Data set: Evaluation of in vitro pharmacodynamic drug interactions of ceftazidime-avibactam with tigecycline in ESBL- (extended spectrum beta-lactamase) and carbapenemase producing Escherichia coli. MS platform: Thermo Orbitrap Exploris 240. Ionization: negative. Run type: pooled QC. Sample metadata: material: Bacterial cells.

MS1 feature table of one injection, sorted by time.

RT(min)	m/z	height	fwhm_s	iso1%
13.73	517.227	1.0e5	7	23
13.76	146.966	3.2e5	5	-
13.77	172.958	3.5e5	64	-
13.77	252.979	9.9e4	58	-
13.78	132.868	6.0e5	6	-
13.78	232.925	1.6e5	21	-
13.79	83.025	4.6e5	5	-
13.79	250.982	2.4e5	26	-
13.80	155.002	6.8e5	71	-
13.80	65.015	2.1e5	47	-
13.80	106.041	1.9e5	3	-
13.81	808.623	2.2e5	10	110
13.82	208.935	4.9e5	26	-
13.82	210.932	1.9e5	25	-
13.83	158.939	2.5e5	27	-
13.86	220.971	8.6e4	27	-
13.87	61.018	1.9e6	3	-
13.87	340.113	2.2e5	6	15
13.88	429.088	3.6e5	24	11
13.88	356.087	9.0e4	6	-
13.89	134.895	7.6e5	9	-
13.89	136.892	2.1e5	9	-
13.90	274.141	2.8e5	5	-
13.93	123.902	7.1e5	9	-
13.95	61.018	2.2e6	6	-
13.95	235.974	1.1e5	14	-
13.96	411.150	9.9e5	9	15
13.96	132.868	8.7e5	3	-
13.96	191.020	8.0e5	8	8
13.96	73.030	5.1e5	7	-
13.96	149.009	1.9e5	7	-
13.96	506.993	1.3e5	10	-
13.96	97.293	9.7e4	6	-
13.97	141.017	1.7e6	4	-
13.97	445.088	6.6e5	6	18
13.97	427.124	4.1e5	9	18
13.97	779.342	2.8e5	6	36
13.97	489.093	2.2e5	7	21
13.97	426.023	2.1e5	11	17
13.98	123.902	6.4e5	4	-
13.98	89.024	4.9e5	19	-
13.98	136.863	2.0e5	7	-
13.98	801.324	1.4e5	6	-
13.98	487.135	1.0e5	7	-
14.00	505.989	1.1e6	10	-
14.00	132.868	8.1e5	14	-
14.00	236.988	1.5e5	8	-
14.00	263.475	1.2e5	9	34
14.00	205.035	1.1e5	9	-
14.01	61.018	2.1e6	2	-
14.01	306.077	2.4e5	15	11
14.01	341.147	1.3e5	7	22
14.03	61.018	2.1e6	8	-
14.03	433.132	1.4e5	11	-
14.03	449.106	1.3e5	11	-
14.03	527.971	8.6e4	9	-
14.04	155.002	7.3e5	10	-
14.04	134.895	7.1e5	11	-
14.04	83.025	4.7e5	19	-
14.07	337.078	2.3e5	6	13
14.08	273.883	1.0e5	11	12
14.09	235.954	2.4e5	11	-
14.10	61.018	1.9e6	2	-
14.10	272.883	4.8e5	10	-
14.10	65.015	2.0e5	16	-
14.11	61.018	1.9e6	4	-
14.11	208.935	5.7e5	11	-
14.11	313.931	2.6e5	10	-
14.11	106.041	2.3e5	3	-
14.12	402.012	7.6e5	8	9
14.12	423.994	8.9e4	7	-
14.13	141.017	1.9e6	9	-
14.13	61.018	1.8e6	5	-
14.13	73.030	4.3e5	7	-
14.13	210.932	2.2e5	11	-
14.13	275.089	1.8e5	7	12
14.13	288.909	9.0e4	10	-
14.15	286.912	1.9e5	10	-
14.15	65.015	1.9e5	3	-
14.18	141.017	1.8e6	12	-
14.19	123.902	5.8e5	6	-
14.19	604.070	2.0e5	4	17
14.20	620.054	2.6e5	6	25
14.23	172.958	6.0e5	8	-
14.24	73.030	4.4e5	4	-
14.25	136.863	1.1e5	6	-
14.26	261.128	3.5e5	16	-
14.26	381.239	2.1e5	11	-
14.26	162.098	2.0e5	10	-
14.26	539.388	1.5e5	6	-
14.26	575.365	1.1e5	8	-
14.26	277.102	1.1e5	12	-
14.26	160.083	1.1e5	11	-
14.27	61.018	1.9e6	9	-
14.27	131.083	2.0e5	9	8
14.27	180.122	1.7e5	9	-
14.27	533.368	1.3e5	7	-
14.27	375.219	1.2e5	9	-
14.27	353.237	1.0e5	6	-
14.28	178.121	5.5e5	9	-
14.28	359.257	1.9e5	8	-
14.28	255.108	1.0e5	14	-
14.28	397.213	8.9e4	9	-
14.28	569.345	8.4e4	7	-
14.29	136.100	6.6e5	6	-
14.29	742.068	4.9e5	7	21
14.29	73.030	4.2e5	7	-
14.30	65.015	1.8e5	11	-
14.33	89.025	4.8e5	16	-
14.34	237.083	8.7e4	18	-
14.35	61.018	1.9e6	4	-
14.35	179.038	1.9e5	68	-
14.38	61.018	1.8e6	4	-
14.40	194.906	1.3e6	8	-
14.40	106.041	2.1e5	4	-
14.41	61.018	1.8e6	4	-
14.41	146.966	5.3e5	22	-
14.43	141.017	1.8e6	4	-
14.43	73.030	4.1e5	5	-
14.47	65.015	2.1e5	8	-
14.48	89.025	4.8e5	3	-
14.49	61.018	1.7e6	4	-
14.50	133.014	1.9e6	38	-
14.50	83.025	4.9e5	13	-
14.50	106.041	2.2e5	7	-
14.51	61.018	1.9e6	7	-
14.51	89.025	4.7e5	4	-
14.52	78.959	2.6e5	6	-
14.53	73.030	4.4e5	15	-
14.53	136.892	1.5e5	18	-
14.54	136.863	9.4e4	20	-
14.54	91.030	8.8e4	51	-
14.55	134.895	5.2e5	5	-
14.56	89.025	4.6e5	3	-
14.56	195.906	4.1e5	11	10
14.56	305.069	2.7e5	8	22
14.57	611.145	1.9e5	8	24
14.57	192.912	1.3e5	13	-
14.57	783.219	1.1e5	6	67
14.57	244.953	1.1e5	4	-
14.58	166.975	6.6e5	4	5
14.58	78.959	5.1e5	6	-
14.58	184.986	3.4e5	60	-
14.58	191.020	3.1e5	8	10
14.58	228.052	2.1e5	9	11
14.59	442.018	5.3e5	9	11
14.60	145.098	9.1e5	3	-
14.60	155.002	7.6e5	36	-
14.61	61.018	1.8e6	2	-
14.61	172.958	5.2e5	5	-
14.61	246.062	5.1e5	9	10
14.61	96.970	2.2e5	95	-
14.63	482.962	2.2e5	11	-
14.64	444.057	9.4e4	31	29
14.66	145.098	2.2e6	8	7
14.66	227.102	1.6e5	11	-
14.66	160.083	8.8e4	11	-
14.68	61.018	1.8e6	5	-
14.68	106.041	2.4e5	5	-
14.68	150.115	2.0e5	9	-
14.68	319.064	1.1e5	7	-
14.69	89.025	5.0e5	10	-
14.69	233.122	3.0e5	11	-
14.69	325.084	2.3e5	7	-
14.69	249.096	1.1e5	11	-
14.70	172.958	7.5e5	9	-
14.71	61.018	1.7e6	3	-
14.71	146.966	6.6e5	22	-
14.73	73.030	4.1e5	3	-
14.73	136.863	9.2e4	6	-
14.74	61.018	1.8e6	2	-
14.77	60.017	2.3e6	3	2
14.77	172.958	6.3e5	8	-
14.77	89.024	4.8e5	6	-
14.78	73.030	4.1e5	6	-
14.79	141.017	1.6e6	11	-
14.81	60.017	2.2e6	4	-
14.81	61.018	1.7e6	3	-
14.82	300.001	9.0e4	6	20
14.83	61.018	1.8e6	3	-
14.83	579.027	7.8e5	6	16
14.83	402.996	2.2e5	8	12
14.83	289.010	1.4e5	6	22
14.83	601.009	1.1e5	8	20
14.85	132.868	3.3e5	2	-
14.86	73.030	4.2e5	4	-
14.87	61.018	1.8e6	4	-
14.87	83.025	6.5e5	18	-
14.87	89.024	4.6e5	4	-
14.88	106.041	5.6e5	3	3
14.88	65.015	3.2e5	23	4
14.88	91.030	1.1e5	113	-
14.90	60.017	2.2e6	3	2
14.94	61.018	1.8e6	5	-
14.95	314.931	1.1e5	47	-
14.96	73.030	4.2e5	3	-
14.96	355.978	9.1e4	31	23
14.97	194.906	1.7e6	17	-
15.03	141.017	1.7e6	11	-
15.04	132.868	5.1e5	18	-
15.04	65.015	2.2e5	24	-
15.04	106.041	1.7e5	4	-
15.04	136.863	1.3e5	19	-
15.05	83.025	5.1e5	18	-
15.06	61.018	1.9e6	7	-
15.06	763.697	1.6e5	6	59
15.08	116.929	6.5e5	65	-
15.08	134.895	4.5e5	19	-
15.09	61.018	1.9e6	2	-
15.10	141.017	1.6e6	5	-
15.10	73.030	4.4e5	9	-
15.11	123.902	5.9e5	14	-
15.11	66.241	1.1e5	3	-
15.12	61.018	1.9e6	3	-
15.12	89.025	5.6e5	17	-
15.14	134.895	5.1e5	5	-
15.14	614.641	4.5e5	9	50
15.14	66.186	3.4e5	6	-
15.14	625.632	3.1e5	9	41
15.14	644.610	9.0e4	11	49
15.15	61.018	2.0e6	5	-
15.15	606.655	9.2e5	9	48
15.15	123.902	5.7e5	6	-
15.15	191.020	4.2e5	6	8
15.15	165.020	3.4e5	29	-
15.15	617.646	2.6e5	11	53
15.15	306.077	1.7e5	10	12
15.15	136.892	1.7e5	22	-
15.15	205.036	1.6e5	6	-
15.15	66.241	1.3e5	4	-
15.15	115.004	1.2e5	61	-
15.17	158.939	1.6e5	71	-
15.17	628.636	1.3e5	10	55
15.17	168.836	1.1e5	12	-
15.18	170.833	1.6e5	13	-
15.18	636.623	1.5e5	9	-
15.19	141.017	1.7e6	4	-
15.19	180.924	2.0e5	226	-
15.19	173.004	9.4e4	216	-
15.21	844.723	5.1e5	7	64
15.22	60.017	2.3e6	3	-
15.22	61.018	1.9e6	5	-
15.22	179.038	1.9e5	38	-
15.23	134.895	4.3e5	9	-
15.24	763.697	1.1e5	6	63
15.25	132.868	4.3e5	6	-
15.28	146.966	3.3e5	14	-
15.30	73.030	4.2e5	2	5
15.33	136.863	1.3e5	23	-
15.34	61.018	1.8e6	8	-
15.34	194.906	1.8e6	4	-
15.34	141.017	1.6e6	24	-
15.34	156.991	3.3e5	17	-
15.35	89.025	5.0e5	6	-
15.36	134.895	2.9e5	6	-
15.36	106.041	1.7e5	3	-
15.40	61.018	1.7e6	3	-
15.40	89.025	4.6e5	7	-
15.41	860.220	1.5e5	7	79
15.42	61.018	1.8e6	7	-
15.42	159.894	8.7e4	4	-
15.44	194.906	2.2e6	6	-
15.46	438.585	6.6e5	11	30
15.46	136.863	1.2e5	6	-
15.46	159.894	1.2e5	5	-
15.46	236.871	9.1e4	18	-
15.47	73.030	4.1e5	11	-
15.47	234.872	1.4e5	20	-
15.47	160.893	1.3e5	16	-
15.47	242.873	9.4e4	18	-
15.48	61.018	1.8e6	2	-
15.48	162.894	1.9e5	19	-
15.48	156.895	9.4e4	19	-
15.49	89.024	4.6e5	3	-
15.50	240.871	2.4e5	20	-
15.50	237.871	1.6e5	19	-
15.51	73.030	4.1e5	2	-
15.52	61.018	1.9e6	7	-
15.52	238.870	1.6e5	20	-
15.52	560.145	9.6e4	8	48
15.53	116.929	5.9e5	16	-
15.53	165.020	3.3e5	13	-
15.54	73.030	4.0e5	3	-
15.54	134.895	3.1e5	11	-
15.54	65.015	2.0e5	6	-
15.55	83.025	4.7e5	11	-
15.55	313.931	3.2e5	36	-
15.55	106.041	1.7e5	4	-
15.56	89.025	4.8e5	5	-
15.58	481.978	1.3e5	14	-
15.60	314.931	1.1e5	36	-
15.63	156.991	3.3e5	29	-
15.65	61.018	1.8e6	8	-
15.69	73.030	4.1e5	9	-
15.69	355.979	1.1e5	35	23
15.69	136.863	9.9e4	6	-
15.70	89.025	5.0e5	6	6
15.71	172.958	6.5e5	23	-
15.71	106.041	4.0e5	3	-
15.71	65.015	2.4e5	14	-
15.73	61.018	1.8e6	10	-
15.73	432.559	2.2e5	23	36
15.75	61.018	1.8e6	4	-
15.76	83.025	5.6e5	22	-
15.76	524.627	2.2e5	7	48
15.76	840.698	9.2e4	6	59
15.77	61.018	1.7e6	4	-
15.77	136.863	9.3e4	4	-
15.81	668.165	5.2e5	5	72
15.81	73.030	4.1e5	6	-
15.81	166.984	1.9e5	103	-
15.82	89.025	5.7e5	6	-
15.82	65.015	2.0e5	11	-
15.83	61.018	1.8e6	3	-
15.83	134.895	3.7e5	7	-
15.83	220.971	2.2e5	34	-
15.83	136.863	1.1e5	3	-
15.84	165.020	4.4e5	28	-
15.84	133.992	1.2e5	44	-
15.84	222.968	9.7e4	16	-
15.85	208.935	9.7e5	66	-
15.85	123.902	5.7e5	23	-
15.85	247.990	8.5e4	53	-
15.86	121.030	1.9e5	128	-
15.89	61.018	1.8e6	6	-
15.89	278.001	2.5e5	167	-
15.93	89.025	5.9e5	5	-
15.93	179.038	1.8e5	27	11
15.96	61.018	1.7e6	2	-
15.98	89.025	5.7e5	5	-
16.00	61.018	1.8e6	3	-
16.01	132.868	4.1e5	35	-
16.02	136.863	1.1e5	55	-
16.03	73.030	3.9e5	8	-
16.04	61.018	1.7e6	6	-
16.05	179.038	1.8e5	6	-
16.05	65.015	1.7e5	8	-
16.08	172.958	7.8e5	23	-
16.09	61.018	1.7e6	3	-
16.09	173.958	8.3e4	12	-
16.13	123.902	4.9e5	8	-
16.14	133.014	2.1e6	33	-
16.14	106.041	1.9e5	3	-
16.14	719.500	9.1e4	7	117
16.16	60.017	2.2e6	2	-
16.16	61.018	1.8e6	11	-
16.16	252.979	2.4e5	175	-
16.17	250.982	5.9e5	176	-
16.17	165.020	4.1e5	7	-
16.18	73.030	3.9e5	8	-
16.19	210.932	4.7e5	168	-
16.21	61.018	1.8e6	2	-
16.22	313.931	3.9e5	145	-
16.23	338.989	8.4e4	13	-
16.24	61.018	1.6e6	2	-
16.25	535.085	1.7e5	27	45
16.26	123.902	4.7e5	9	-
16.26	165.020	3.9e5	14	-
16.27	61.018	1.8e6	3	-
16.28	134.895	2.9e5	3	-
16.29	65.015	2.3e5	13	-
16.30	172.958	8.0e5	8	-
16.30	116.929	7.2e5	37	-
16.30	96.970	2.2e5	102	-
16.30	287.912	9.1e4	122	-
16.31	89.025	5.7e5	11	-
16.35	61.018	1.8e6	3	-
16.35	173.958	8.5e4	7	-
16.36	208.935	1.1e6	21	-
16.37	61.018	1.8e6	3	-
16.38	209.934	1.2e5	157	-
16.39	61.018	1.8e6	3	-
16.41	61.018	1.7e6	3	-
16.42	288.909	2.4e5	129	-
16.43	205.036	1.2e5	45	12
16.44	61.018	1.7e6	3	-
16.45	61.018	1.8e6	4	-
16.45	134.895	3.0e5	10	-
16.46	60.017	2.2e6	3	3
16.46	286.912	5.8e5	131	-
16.46	364.890	9.4e4	124	25
16.47	61.018	1.8e6	7	-
16.49	134.895	3.2e5	13	-
16.50	116.929	8.5e5	6	-
16.50	89.024	5.4e5	9	-
16.51	165.020	2.9e5	3	-
16.53	73.030	4.0e5	5	-
16.54	61.018	1.7e6	3	-
16.54	106.041	3.1e5	3	-
16.54	65.015	3.0e5	15	-
16.54	68.014	1.7e5	56	-
16.55	236.953	8.3e5	183	-
16.55	191.020	2.6e5	65	-
16.56	60.017	2.2e6	3	-
16.56	61.018	1.7e6	3	-
16.56	116.929	9.5e5	11	-
16.56	272.883	9.4e5	137	-
16.56	123.902	4.1e5	8	-
16.56	165.020	2.9e5	28	-
16.58	237.953	1.0e5	116	-
